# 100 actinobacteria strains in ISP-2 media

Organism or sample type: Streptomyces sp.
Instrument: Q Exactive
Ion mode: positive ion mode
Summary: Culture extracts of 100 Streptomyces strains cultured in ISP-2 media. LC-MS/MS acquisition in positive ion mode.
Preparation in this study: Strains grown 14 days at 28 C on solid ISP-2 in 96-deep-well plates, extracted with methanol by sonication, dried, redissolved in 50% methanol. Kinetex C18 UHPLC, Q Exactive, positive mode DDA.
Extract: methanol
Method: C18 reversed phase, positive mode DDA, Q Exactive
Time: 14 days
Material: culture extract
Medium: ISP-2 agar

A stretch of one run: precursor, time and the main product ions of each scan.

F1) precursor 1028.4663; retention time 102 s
mz,intensity
169.097,130
186.124,155
214.119,149
230.114,999
297.156,202
301.151,382
325.151,271
386.168,127
396.189,123
440.179,138
497.199,234
511.215,116
515.211,108
594.216,144
612.227,252
629.252,130
655.269,122
683.259,126
693.286,233
700.331,108
710.312,112
711.296,280
728.320,391
754.337,140
764.322,285
781.346,232
782.332,531
799.358,272

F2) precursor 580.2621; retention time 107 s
mz,intensity
115.087,74
218.082,370
315.134,138
332.161,999
333.164,98
536.272,75

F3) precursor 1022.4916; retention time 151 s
mz,intensity
229.155,7
283.140,22
380.157,6
396.225,8
397.184,20
415.192,18
440.227,12
495.185,8
511.251,7
512.211,137
513.215,11
592.240,7
663.275,14
777.318,9
782.415,17
794.345,29
865.407,6
874.374,6
879.434,35
890.404,14
907.428,35
908.430,12
925.440,68
926.445,8
1004.486,9
1005.464,10
1022.492,999

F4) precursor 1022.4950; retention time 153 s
mz,intensity
135.131,12
155.083,10
229.156,16
230.114,13
240.136,11
271.981,10
283.141,20
284.125,12
313.284,10
330.110,14
361.840,10
415.196,24
440.226,17
512.211,144
513.215,18
592.235,13
624.383,11
763.053,12
769.127,13
783.446,11
792.427,14
794.342,25
879.434,35
890.399,22
907.428,43
908.430,25
925.439,78
1022.492,999

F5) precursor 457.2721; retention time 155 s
mz,intensity
116.071,47
126.055,112
195.113,82
229.119,48
229.155,999
230.159,70
263.140,225
360.193,330

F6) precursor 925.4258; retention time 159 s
mz,intensity
155.082,65
186.088,58
197.129,52
213.124,110
225.124,54
240.098,130
258.109,111
288.119,316
298.104,122
315.130,93
354.165,76
371.194,47
464.215,51
482.225,211
521.236,46
522.219,58
539.247,999
540.250,107
610.320,40
712.342,50

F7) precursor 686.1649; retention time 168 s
mz,intensity
129.102,61
229.155,72
346.036,67
347.044,93
350.056,57
394.046,42
414.132,46
482.053,42
508.126,125
515.111,45
532.138,47
533.120,202
550.148,999
551.151,168

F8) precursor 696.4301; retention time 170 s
mz,intensity
169.097,225
169.134,58
197.129,90
217.119,239
268.166,214
282.182,422
316.188,68
353.255,428
354.259,46
367.235,88
381.250,999
382.254,120
452.324,253
453.327,47
480.319,325
481.322,50

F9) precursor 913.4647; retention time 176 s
mz,intensity
213.124,280
214.119,151
229.155,999
271.141,333
285.156,214
286.140,220
302.099,223
339.203,289
370.161,266
383.157,193
400.183,282
401.167,122
440.178,135
469.230,157
472.205,162
481.243,122
499.251,143
523.215,142
551.211,221
568.237,136
569.220,293
586.249,144
622.284,144
640.293,189
650.280,181
667.306,260
668.290,221
685.316,199

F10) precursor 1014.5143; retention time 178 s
mz,intensity
172.072,189
173.129,192
201.124,176
229.155,999
285.156,361
302.098,161
315.167,169
354.178,201
368.194,239
369.178,194
372.189,225
385.136,172
400.183,533
466.194,179
467.262,248
484.205,180
523.216,200
541.226,194
552.267,160
569.220,219
586.248,183
639.311,153
652.257,240
669.285,178
750.342,174
751.326,309
768.353,387
769.339,209

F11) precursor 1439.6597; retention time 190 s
mz,intensity
123.033,33
139.138,35
159.956,36
159.962,67
194.853,29
306.995,33
312.828,33
346.256,32
495.185,44
512.210,211
533.235,76
547.983,32
592.240,33
725.356,39
775.670,48
810.781,35
1033.087,42
1080.877,39
1080.999,37
1125.475,40
1352.602,39
1439.655,999

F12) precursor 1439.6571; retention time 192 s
mz,intensity
116.960,39
159.962,44
512.210,142
521.748,45
526.957,46
533.236,146
540.151,53
936.582,50
1201.186,60
1338.870,52
1439.657,999

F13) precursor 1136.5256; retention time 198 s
mz,intensity
155.082,134
186.124,47
201.124,85
214.119,57
229.119,47
284.124,643
300.156,51
301.151,46
312.156,123
369.214,286
397.209,723
398.212,67
429.235,111
468.282,167
478.267,66
480.209,57
496.277,456
508.240,50
542.320,56
593.293,73
610.321,165
625.320,190
694.342,47
709.390,82
807.424,94
825.436,999
826.438,203
923.413,244

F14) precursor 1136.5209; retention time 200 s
mz,intensity
155.082,165
186.124,62
201.124,86
214.119,51
256.130,68
276.087,140
284.125,641
312.156,116
369.214,240
397.209,840
398.212,76
429.235,116
468.281,155
478.266,66
496.277,407
497.236,50
497.280,48
582.326,69
593.294,50
610.320,109
625.321,177
681.395,57
709.389,139
712.349,57
807.425,126
825.436,999
826.440,213
923.414,223

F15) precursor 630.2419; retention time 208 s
mz,intensity
231.077,999
232.081,59
232.108,177
233.092,45
276.098,189
384.120,63
412.115,582
413.118,76
494.225,120
574.215,52

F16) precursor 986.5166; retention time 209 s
mz,intensity
185.129,179
200.139,243
214.119,307
228.135,850
272.125,363
288.083,777
299.172,942
313.188,289
327.204,302
353.219,202
359.157,451
369.141,215
371.193,181
381.214,238
387.152,999
398.242,317
412.256,269
455.215,264
468.209,193
486.221,413
583.236,440
600.263,208
668.289,198
685.315,224
696.320,404
713.349,758
767.356,444
784.384,442

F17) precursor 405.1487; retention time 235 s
mz,intensity
244.061,9
270.040,15
271.090,184
272.094,9
288.051,70
359.104,11
405.149,999

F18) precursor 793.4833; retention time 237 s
mz,intensity
116.071,64
155.082,352
183.149,76
185.093,50
211.144,62
229.155,82
240.171,91
268.166,999
269.169,62
280.166,294
298.177,265
353.255,171
381.251,251
383.230,523
383.266,139
384.232,54
393.250,100
411.260,125
450.271,58
479.324,86
537.339,53
547.326,141
565.335,119
650.425,235
651.428,51
660.411,129
678.420,188
793.482,105

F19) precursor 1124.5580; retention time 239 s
mz,intensity
120.081,282
211.144,106
212.104,178
213.087,129
233.165,138
270.109,87
294.182,203
312.156,106
322.176,85
369.177,146
378.178,854
379.181,90
406.173,847
424.184,999
425.186,121
441.251,251
469.245,251
477.247,150
495.257,367
505.240,132
523.252,904
524.255,81
583.326,205
638.315,366
642.326,93
781.458,92
926.503,212
1009.498,124

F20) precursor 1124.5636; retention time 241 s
mz,intensity
120.081,281
211.144,70
212.103,118
213.087,130
233.165,133
270.109,76
294.182,205
312.155,156
322.176,130
369.177,76
378.178,900
406.173,798
424.184,999
425.186,77
441.251,270
469.245,288
477.246,156
487.256,123
495.257,355
505.240,155
523.252,842
638.316,518
642.327,88
652.295,72
680.341,83
785.383,118
926.495,66
1009.499,78

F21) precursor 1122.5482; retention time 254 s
mz,intensity
120.081,198
169.097,318
200.103,102
201.087,70
213.087,153
218.114,81
263.103,76
266.114,70
267.150,62
268.166,315
276.135,134
284.125,999
328.187,67
353.255,91
355.198,238
365.183,101
376.188,87
381.251,103
383.193,896
384.196,85
410.171,78
485.240,94
496.277,437
611.305,221
645.287,93
758.373,236
792.359,79
905.441,82

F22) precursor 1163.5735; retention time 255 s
mz,intensity
159.092,387
212.103,59
213.087,105
270.109,69
272.176,81
294.182,64
300.171,92
312.156,122
340.187,98
341.182,65
369.177,95
378.178,826
397.225,72
406.173,777
424.183,832
425.186,64
477.246,186
480.261,229
495.257,384
498.272,63
505.242,181
508.256,265
523.252,999
524.257,88
526.266,146
638.315,464
824.390,105
1048.507,83

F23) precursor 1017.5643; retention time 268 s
mz,intensity
199.108,142
212.103,262
279.171,104
283.141,476
299.172,81
313.151,107
351.203,114
356.193,159
366.178,102
368.230,162
379.199,89
384.189,999
390.204,71
396.225,313
452.251,86
462.236,70
469.278,428
479.263,223
480.246,101
497.273,512
498.275,73
509.310,93
582.362,71
592.348,211
608.305,72
610.356,112
721.388,81
739.399,258

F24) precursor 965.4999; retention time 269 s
mz,intensity
120.081,320
215.103,191
217.134,158
219.150,214
229.155,999
245.077,298
245.129,169
247.145,332
277.119,259
344.146,241
358.177,158
362.172,175
374.135,103
376.188,180
376.223,581
392.146,800
394.213,99
445.208,97
446.192,161
461.239,115
463.217,144
473.205,138
491.214,824
545.260,160
590.283,123
593.262,145
610.287,114
638.281,116

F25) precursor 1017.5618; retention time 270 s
mz,intensity
186.088,97
199.108,152
212.103,304
283.140,561
299.172,138
300.167,133
339.167,120
351.203,96
356.193,143
366.178,167
368.230,100
384.188,999
385.191,95
396.225,325
452.251,157
462.236,81
469.278,485
479.262,261
492.282,83
497.272,683
498.276,85
582.362,114
592.347,275
610.355,150
638.351,119
721.387,140
739.399,215
886.465,89

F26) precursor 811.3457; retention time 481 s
mz,intensity
399.052,682
400.055,57
427.047,143
445.057,999
446.060,105
811.346,236

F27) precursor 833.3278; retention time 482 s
mz,intensity
123.042,20
123.081,19
324.990,17
371.267,14
373.284,54
374.289,15
380.032,21
389.278,130
390.282,19
391.294,20
405.039,29
407.290,19
423.050,24
439.046,24
467.039,321
468.043,29
833.328,999

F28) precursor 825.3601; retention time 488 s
mz,intensity
413.067,698
414.070,54
441.062,150
459.073,999
460.076,108
825.362,236

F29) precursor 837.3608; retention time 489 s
mz,intensity
399.052,705
400.055,66
427.047,134
445.057,999
446.060,106
837.362,241

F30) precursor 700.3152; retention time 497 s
mz,intensity
659.289,999
660.292,215
700.315,142

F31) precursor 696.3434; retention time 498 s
mz,intensity
525.181,317
526.183,45
581.244,999
582.247,180
637.306,270
638.310,63

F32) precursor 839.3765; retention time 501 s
mz,intensity
399.052,664
400.055,67
427.047,131
445.057,999
446.060,108
839.377,236

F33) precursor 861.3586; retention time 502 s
mz,intensity
123.042,24
283.020,29
364.012,22
380.031,15
399.299,24
401.314,62
404.032,15
405.039,19
417.310,130
419.326,15
435.320,23
439.045,19
467.040,345
468.042,31
861.359,999

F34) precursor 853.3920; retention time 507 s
mz,intensity
413.068,771
414.071,73
415.083,41
441.062,123
445.058,41
459.073,999
460.076,116
593.551,62
853.393,264

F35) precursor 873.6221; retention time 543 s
mz,intensity
441.298,917
442.302,108
455.314,999
456.317,146

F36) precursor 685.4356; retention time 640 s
mz,intensity
123.042,104
137.058,55
157.847,46
195.099,44
209.079,78
221.952,53
267.121,58
297.168,43
342.335,46
382.305,41
456.418,49
505.418,44
634.579,51
685.436,999

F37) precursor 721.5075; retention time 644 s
mz,intensity
123.042,323
132.988,83
135.117,87
137.057,110
158.964,91
167.980,213
181.084,116
195.100,114
211.094,130
226.952,155
255.121,126
271.117,83
280.965,80
294.803,80
327.289,108
373.259,75
401.207,201
411.196,75
466.231,143
495.267,218
551.329,220
562.022,86
567.499,360
579.495,480
579.538,158
580.502,430
580.540,179
581.515,999

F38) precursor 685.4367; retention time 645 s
mz,intensity
120.966,47
123.042,85
132.987,18
137.057,32
148.035,23
158.964,43
164.009,107
181.084,46
193.084,28
195.100,21
197.079,19
209.079,20
223.095,23
226.952,172
237.111,27
240.968,26
251.126,21
253.106,19
255.121,27
267.121,26
295.154,16
311.147,19
323.147,23
381.191,15
523.473,50
537.490,31
545.455,79
685.437,999

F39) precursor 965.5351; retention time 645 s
mz,intensity
226.952,69
286.991,999
308.973,135
897.545,824
898.548,223
943.648,83
943.980,44

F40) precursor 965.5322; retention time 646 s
mz,intensity
158.964,51
226.952,163
286.991,999
308.972,126
897.545,923
898.549,241
943.649,77
943.982,42

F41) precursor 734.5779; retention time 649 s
mz,intensity
109.101,85
111.117,43
123.117,44
239.237,54
592.539,117
593.514,184
593.553,999
594.517,63
594.557,275
